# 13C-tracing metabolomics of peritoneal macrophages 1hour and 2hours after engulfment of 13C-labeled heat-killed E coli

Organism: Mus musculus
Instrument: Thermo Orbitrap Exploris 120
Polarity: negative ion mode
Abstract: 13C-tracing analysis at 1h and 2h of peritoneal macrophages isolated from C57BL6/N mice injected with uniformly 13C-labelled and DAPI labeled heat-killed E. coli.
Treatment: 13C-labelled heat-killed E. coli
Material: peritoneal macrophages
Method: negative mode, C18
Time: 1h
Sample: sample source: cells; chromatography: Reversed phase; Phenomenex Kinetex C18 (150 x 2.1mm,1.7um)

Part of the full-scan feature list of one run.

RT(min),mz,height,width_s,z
0.68,606.963,1.6e5,3,-
0.68,658.955,1.3e5,4,-
0.68,672.971,1.2e5,2,-
0.68,726.942,1.1e5,3,-
0.68,360.953,1.0e5,3,-
0.68,740.979,9.9e4,4,-
0.68,278.996,9.3e4,3,-
0.68,912.952,8.7e4,3,-
0.68,601.979,7.4e4,1,-
0.69,495.006,5.9e5,5,1
0.69,656.997,4.0e5,3,1
0.69,710.969,3.9e5,3,1
0.69,134.047,3.3e5,4,-
0.69,456.972,3.3e5,6,-
0.69,851.013,2.8e5,2,-
0.69,754.994,2.7e5,5,-
0.69,874.975,2.4e5,3,-
0.69,888.990,2.3e5,2,-
0.69,562.994,1.8e5,2,-
0.69,836.998,1.6e5,3,-
0.69,524.959,1.5e5,5,-
0.69,740.958,1.1e5,4,-
0.69,139.038,1.1e5,4,-
0.69,881.002,1.0e5,1,-
0.69,956.977,9.7e4,3,-
0.69,919.000,9.3e4,4,-
0.69,290.997,8.6e4,2,-
0.69,698.947,8.2e4,2,-
0.69,754.973,7.6e4,2,-
0.69,731.033,6.9e4,2,-
0.69,717.017,6.6e4,2,-
0.69,813.015,6.2e4,2,-
0.69,574.994,5.6e5,4,1
0.69,156.991,5.5e5,8,-
0.69,724.984,5.0e5,3,1
0.69,359.998,4.4e5,6,1
0.69,806.987,3.0e5,3,1
0.69,412.967,2.9e5,7,-
0.69,591.025,2.0e5,3,-
0.69,239.078,1.6e5,3,-
0.69,688.966,1.5e5,3,-
0.69,778.956,1.5e5,4,-
0.69,644.940,1.4e5,3,-
0.69,682.937,1.3e5,3,-
0.69,682.973,1.2e5,4,-
0.69,442.993,1.2e5,6,-
0.69,630.923,1.2e5,3,-
0.69,764.976,1.1e5,2,-
0.69,238.994,1.0e5,2,-
0.69,590.967,1.0e5,3,-
0.69,616.944,9.8e4,2,-
0.69,130.087,9.7e4,3,-
0.69,562.957,8.7e4,2,-
0.69,696.989,8.4e4,3,-
0.69,553.012,7.9e4,3,-
0.69,689.012,7.4e4,2,-
0.69,397.975,7.1e4,2,-
0.69,846.942,6.8e4,2,-
0.69,822.960,6.7e4,3,-
0.69,467.967,6.2e4,5,-
0.69,158.989,6.1e4,4,-
0.69,211.009,6.0e4,3,-
0.69,143.024,5.9e4,4,-
0.69,248.997,5.2e5,6,-
0.69,398.988,5.2e5,4,-
0.69,628.966,4.4e5,4,1
0.69,480.991,3.5e5,4,-
0.69,577.009,3.1e5,3,-
0.69,494.970,2.9e5,5,-
0.69,614.950,2.8e5,4,-
0.69,696.953,2.7e5,3,-
0.69,374.969,2.7e5,6,-
0.69,658.976,2.5e5,4,-
0.69,576.973,2.5e5,5,-
0.69,466.975,1.7e5,4,-
0.69,127.004,1.6e5,4,-
0.69,898.936,1.2e5,2,-
0.69,734.929,1.1e5,3,-
0.69,644.960,1.1e5,3,-
0.69,562.936,1.0e5,5,-
0.69,614.986,1.0e5,4,-
0.69,450.980,1.0e5,3,-
0.69,479.978,9.4e4,4,-
0.69,764.940,7.2e4,3,-
0.69,510.944,6.3e4,2,-
0.69,332.958,5.6e4,4,-
0.70,330.964,2.7e5,5,-
0.70,113.989,1.7e5,9,-
0.70,860.959,1.4e5,4,-
0.70,480.954,1.2e5,5,-
0.70,548.978,1.0e5,4,-
0.70,669.967,1.0e5,1,-
0.70,802.917,5.9e4,2,-
0.70,84.991,4.8e5,4,-
0.70,382.956,3.4e5,4,-
0.70,180.973,2.1e5,6,-
0.70,576.952,1.7e5,4,-
0.70,572.939,1.3e5,3,-
0.70,532.983,1.2e5,4,-
0.70,884.920,1.0e5,2,-
